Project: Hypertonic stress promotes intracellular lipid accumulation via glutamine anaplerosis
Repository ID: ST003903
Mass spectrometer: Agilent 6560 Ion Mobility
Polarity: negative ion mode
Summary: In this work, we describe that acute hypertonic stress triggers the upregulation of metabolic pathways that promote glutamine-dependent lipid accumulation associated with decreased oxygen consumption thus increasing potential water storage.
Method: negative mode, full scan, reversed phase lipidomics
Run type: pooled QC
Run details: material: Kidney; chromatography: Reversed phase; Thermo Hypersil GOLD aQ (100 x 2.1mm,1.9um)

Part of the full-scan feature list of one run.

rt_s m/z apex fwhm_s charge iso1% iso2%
943 1009.0653 8.5e3 27 - - -
944 772.6233 2.1e4 13 1 56 -
944 305.0055 1.3e4 9 - - -
944 806.6214 1.2e4 20 - - -
944 265.0090 9.2e3 10 - - -
944 1063.0647 8.3e3 10 - - -
945 845.7931 2.5e4 30 1 60 -
945 771.6352 1.2e4 6 - - -
945 699.0391 1.1e4 50 - - -
945 1031.0643 8.9e3 22 - - -
945 211.0000 7.9e3 9 - - -
945 1059.0675 7.9e3 21 - - -
946 652.6242 1.7e4 5 - - -
946 830.5964 1.6e4 55 - - -
946 597.0297 1.3e4 35 - - -
946 843.5998 1.2e4 17 - - -
946 875.6598 1.1e4 11 - - -
946 762.5638 8.5e3 16 - - -
947 983.7316 1.7e4 9 - - -
947 299.0003 1.3e4 40 - - -
947 239.0591 1.3e4 4 - - -
947 270.9977 1.0e4 13 - - -
947 952.7366 1.0e4 7 - - -
947 985.0630 9.2e3 39 - - -
948 369.0072 1.6e4 38 - - -
948 375.0060 1.3e4 38 - - -
948 914.6679 1.3e4 14 - - -
948 315.0047 1.1e4 21 - - -
948 243.1598 8.7e3 31 - - -
948 1105.0632 8.1e3 12 - - -
949 896.6740 2.1e4 28 1 58 -
949 1165.7635 1.6e4 25 - - -
949 345.0043 1.4e4 44 - - -
949 776.5468 1.0e4 25 - - -
949 251.0026 1.0e4 31 - - -
949 186.9993 9.4e3 20 - - -
949 1021.0667 9.0e3 18 - - -
950 733.7211 1.2e4 19 - - -
950 266.9990 1.1e4 27 - - -
950 1047.0640 8.8e3 16 - - -
950 1037.0683 8.5e3 14 - - -
950 1055.0692 8.2e3 17 - - -
950 1065.0661 7.9e3 7 - - -
951 1191.7794 2.3e4 23 1 65 -
951 286.9987 1.7e4 39 - - -
951 563.0262 1.3e4 53 - - -
951 218.9879 1.1e4 17 - - -
951 260.9986 9.6e3 30 - - -
951 222.9992 9.4e3 21 - - -
951 1027.0668 8.8e3 20 - - -
951 621.5841 8.2e3 6 - - -
952 1035.7629 1.6e4 12 1 69 -
952 1012.7707 1.4e4 10 1 74 -
952 1043.0668 8.7e3 22 - - -
952 1075.0655 8.5e3 19 - - -
953 814.6327 2.2e4 8 1 58 -
953 817.7967 1.8e4 29 1 69 -
953 254.9876 1.3e4 23 - - -
953 294.9984 1.3e4 50 - - -
953 815.7846 1.2e4 16 - - -
953 847.0534 1.2e4 47 - - -
953 292.9988 1.1e4 56 - - -
953 1166.7679 1.1e4 14 - - -
953 219.0039 9.1e3 32 - - -
953 233.0033 9.1e3 19 - - -
953 1067.0655 8.7e3 15 - - -
953 1049.0674 8.6e3 20 - - -
954 938.6830 1.7e4 15 1 70 -
954 627.0314 1.4e4 78 - - -
954 1044.9343 1.4e4 152 - - -
954 305.0044 1.4e4 8 - - -
954 695.0340 1.3e4 39 - - -
954 861.0546 1.1e4 36 - - -
954 311.0034 9.7e3 35 - - -
954 220.9853 9.3e3 17 - - -
955 383.0116 1.7e4 56 - - -
955 415.0148 1.5e4 51 - - -
955 387.0132 1.5e4 7 - - -
955 273.0102 1.4e4 45 - - -
955 337.0009 1.4e4 5 - - -
955 327.0031 1.2e4 43 - - -
955 271.0041 1.1e4 8 - - -
955 781.0461 1.1e4 50 - - -
955 1007.0671 9.0e3 23 - - -
955 1023.0658 8.6e3 18 - - -
956 852.6157 1.7e4 7 - - -
956 431.0067 1.4e4 61 - - -
956 242.9909 1.4e4 19 - - -
956 1033.0618 9.5e3 24 - - -
956 265.0086 8.9e3 5 - - -
956 1011.0644 8.9e3 33 - - -
956 1053.0692 8.4e3 10 - - -
956 1059.0655 8.2e3 11 - - -
956 1061.0617 8.2e3 14 - - -
957 276.9960 1.5e4 46 - - -
957 988.7685 1.5e4 12 1 70 -
957 254.9925 1.4e4 10 - - -
957 259.1183 9.2e3 17 - - -
957 1073.0660 7.9e3 11 - - -
958 226.9966 1.9e4 452 - - -
